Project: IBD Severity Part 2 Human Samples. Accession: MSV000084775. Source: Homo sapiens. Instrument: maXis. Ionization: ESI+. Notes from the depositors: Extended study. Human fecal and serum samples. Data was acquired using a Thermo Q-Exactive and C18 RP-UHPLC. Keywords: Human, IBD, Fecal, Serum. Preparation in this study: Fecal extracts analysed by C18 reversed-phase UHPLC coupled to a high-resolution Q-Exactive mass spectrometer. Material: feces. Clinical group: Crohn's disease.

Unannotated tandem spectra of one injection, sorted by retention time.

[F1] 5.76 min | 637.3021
180.1038 = 13
224.0666 = 38
313.1533 = 32
335.1347 = 100
336.1360 = 21
347.1343 = 48
387.1326 = 53
388.1355 = 18
492.2139 = 8
512.2112 = 30
513.2214 = 10
617.2905 = 35
618.2914 = 16
637.2959 = 85

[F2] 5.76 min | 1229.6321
615.3155 = 81
616.3226 = 23
617.2921 = 8
618.3095 = 4
631.2783 = 8
632.2869 = 11
637.2980 = 100
638.3012 = 37
639.3111 = 8
1210.6147 = 4
1225.6141 = 36
1226.6122 = 24
1227.6144 = 12
1229.6174 = 8

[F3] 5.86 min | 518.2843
133.1012 = 4
162.9264 = 4
395.2303 = 18
396.2343 = 8
413.2379 = 65
414.2414 = 23
431.2477 = 100
432.2507 = 28
433.2566 = 11
449.2572 = 53
450.2634 = 10
467.2724 = 4
468.2702 = 5
495.2605 = 6

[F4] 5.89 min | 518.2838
381.2921 = 5
395.2251 = 22
413.2375 = 91
414.2412 = 29
415.2571 = 6
417.2254 = 6
431.2480 = 100
432.2491 = 31
433.2638 = 8
449.2579 = 72
450.2632 = 30
467.2689 = 27
468.2718 = 15
495.2623 = 11

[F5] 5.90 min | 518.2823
395.2279 = 24
396.2303 = 9
413.2372 = 97
414.2401 = 15
431.2484 = 100
432.2508 = 35
433.2519 = 4
449.2573 = 83
450.2616 = 19
451.2626 = 4
467.2666 = 41
468.2731 = 14
495.2611 = 12
496.2692 = 5

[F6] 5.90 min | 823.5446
381.3188 = 4
413.2375 = 6
417.3388 = 3
431.2475 = 5
449.2600 = 8
467.2971 = 3
562.9821 = 3
747.6824 = 3
805.5317 = 8
806.5390 = 8
823.5399 = 100

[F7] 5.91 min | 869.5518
415.2816 = 4
416.2899 = 3
417.2965 = 3
437.2606 = 10
438.2756 = 4
473.2404 = 4
475.2306 = 9
805.5355 = 4
823.5410 = 100
824.5428 = 64
825.5469 = 26
826.5435 = 8
842.5128 = 3
866.5789 = 3

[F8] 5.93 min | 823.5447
375.2163 = 6
417.3317 = 6
437.2620 = 7
449.2611 = 9
729.4553 = 5
821.5294 = 13
823.5467 = 100

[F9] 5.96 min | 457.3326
145.1001 = 4
261.0878 = 3
291.1082 = 3
413.2663 = 100
414.2693 = 44
415.2751 = 7
417.2400 = 5
420.2414 = 4
431.2664 = 3
437.2502 = 5
438.2500 = 3
447.2369 = 6
449.2442 = 3
457.3294 = 14

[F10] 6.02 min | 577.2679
349.0678 = 5
397.2434 = 34
398.2451 = 10
415.2529 = 54
416.2531 = 17
433.2647 = 21
434.2751 = 7
495.2096 = 84
496.2135 = 28
497.2189 = 7
513.2183 = 100
514.2221 = 35
515.2222 = 10
531.2310 = 12

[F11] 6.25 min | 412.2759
149.1313 = 4
195.1397 = 5
215.1794 = 4
221.1548 = 5
229.1938 = 5
243.2108 = 5
247.1720 = 7
261.1857 = 4
275.2009 = 6
321.2536 = 5
339.2683 = 5
357.2791 = 100
358.2822 = 29
395.2272 = 7

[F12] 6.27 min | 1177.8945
339.2678 = 2
357.2797 = 76
358.2836 = 20
359.2860 = 2
375.2901 = 39
376.2934 = 10
393.3007 = 7
394.3037 = 2
767.5818 = 11
768.5847 = 5
785.5930 = 100
786.5956 = 52
787.5995 = 14
788.6027 = 3

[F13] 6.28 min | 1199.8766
415.2826 = 66
416.2856 = 16
417.2894 = 3
433.2931 = 10
434.2952 = 3
608.4201 = 3
608.9219 = 2
807.5747 = 100
808.5782 = 51
809.5817 = 15
810.5833 = 2

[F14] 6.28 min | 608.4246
339.2698 = 5
357.2792 = 100
358.2824 = 28
359.2851 = 3
403.2691 = 7
412.2748 = 6
412.7748 = 5
421.2791 = 5
431.2477 = 6
449.2583 = 8
467.2680 = 5
599.4155 = 4
599.9156 = 4
608.4191 = 17

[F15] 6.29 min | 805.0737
357.2796 = 4
358.2832 = 1
415.2823 = 100
416.2860 = 21
417.2897 = 2
433.2922 = 15
434.2967 = 3
599.4136 = 2
608.4193 = 26
608.9212 = 22
609.4235 = 9
609.9243 = 3

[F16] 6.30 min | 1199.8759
415.2827 = 64
416.2858 = 17
417.2897 = 3
433.2933 = 10
434.2957 = 2
608.4227 = 2
608.9210 = 2
807.5757 = 100
808.5781 = 47
809.5819 = 15
810.5844 = 2

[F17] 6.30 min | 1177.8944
339.2675 = 3
357.2797 = 93
358.2838 = 25
359.2860 = 4
375.2902 = 44
376.2936 = 12
393.2997 = 9
394.3048 = 3
767.5840 = 13
768.5916 = 6
785.5926 = 100
786.5974 = 56
787.5999 = 16
788.6006 = 3

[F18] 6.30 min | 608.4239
339.2672 = 6
357.2790 = 100
358.2836 = 29
359.2852 = 6
394.2639 = 4
403.2689 = 5
403.7747 = 3
412.2737 = 9
421.2758 = 4
431.2473 = 5
449.2595 = 8
467.2659 = 5
599.4111 = 4
608.4217 = 15

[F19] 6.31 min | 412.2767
95.0854 = 6
107.0849 = 5
161.1325 = 5
163.1500 = 5
215.1791 = 5
221.1552 = 12
229.1947 = 7
247.1720 = 8
261.1883 = 5
263.1978 = 5
339.2761 = 6
357.2796 = 100
358.2823 = 24
397.3097 = 32

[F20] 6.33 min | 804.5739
413.2672 = 100
414.2720 = 30
415.2816 = 49
416.2873 = 11
433.2928 = 8
456.1950 = 4
473.3322 = 3
608.4179 = 4
608.9115 = 3
645.0070 = 5
721.0031 = 4

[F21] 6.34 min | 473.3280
412.2426 = 2
414.2631 = 2
428.0688 = 2
429.2314 = 13
431.2485 = 4
435.2479 = 6
436.2527 = 2
437.2667 = 2
447.2430 = 13
448.2419 = 6
449.2495 = 2
465.2496 = 3
471.3013 = 3
473.3239 = 100

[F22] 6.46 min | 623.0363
331.9521 = 6
351.9613 = 6
391.9766 = 7
393.9738 = 17
413.9749 = 11
415.9720 = 9
455.9865 = 14
475.9971 = 14
477.9913 = 34
478.9872 = 6
540.0063 = 100
541.0057 = 14
558.0182 = 30
623.0322 = 97

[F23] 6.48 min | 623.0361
331.9539 = 8
351.9645 = 4
371.9706 = 4
373.9611 = 4
393.9715 = 20
413.9736 = 9
415.9698 = 8
455.9877 = 12
475.9953 = 12
477.9897 = 33
540.0069 = 78
541.0074 = 8
558.0184 = 29
623.0335 = 100

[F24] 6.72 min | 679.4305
299.9028 = 4
679.4242 = 100

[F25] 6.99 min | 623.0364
125.9933 = 4
331.9535 = 8
393.9701 = 10
413.9753 = 9
415.9785 = 10
416.9659 = 4
455.9854 = 14
475.9962 = 12
477.9905 = 22
540.0056 = 78
541.0074 = 10
558.0140 = 26
559.0176 = 5
623.0328 = 100

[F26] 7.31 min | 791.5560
359.2953 = 7
360.3026 = 2
415.2520 = 28
416.2553 = 8
417.2626 = 2
433.2618 = 45
434.2688 = 10
435.2640 = 2
451.2725 = 87
452.2766 = 26
453.2815 = 2
755.5290 = 4
774.5325 = 2
791.5484 = 100

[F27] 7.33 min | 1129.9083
191.1799 = 1
195.1375 = 1
209.1555 = 2
245.2271 = 2
341.2842 = 8
342.2893 = 2
359.2952 = 100
360.2982 = 26
361.3027 = 4
717.5876 = 3
735.5938 = 7
736.5977 = 4
753.6005 = 13
754.6052 = 6

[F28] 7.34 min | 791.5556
359.2964 = 6
397.2393 = 4
415.2528 = 36
416.2546 = 10
433.2633 = 40
434.2655 = 22
451.2734 = 98
452.2752 = 31
453.2814 = 4
455.2673 = 2
755.5328 = 4
756.5495 = 2
773.5392 = 3
791.5505 = 100

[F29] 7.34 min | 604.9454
123.1179 = 11
163.1505 = 9
223.1726 = 8
249.1845 = 6
341.2831 = 9
342.2799 = 7
357.2808 = 13
359.2951 = 100
360.2974 = 26
397.2427 = 12
415.2515 = 14
416.2574 = 9
433.2583 = 18
451.2741 = 9

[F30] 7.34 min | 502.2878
289.1584 = 2
397.2421 = 25
398.2475 = 8
415.2524 = 57
416.2561 = 17
417.2598 = 5
418.2622 = 2
433.2628 = 62
434.2682 = 22
451.2751 = 100
452.2787 = 26
453.2742 = 5
469.2860 = 2
470.2883 = 2
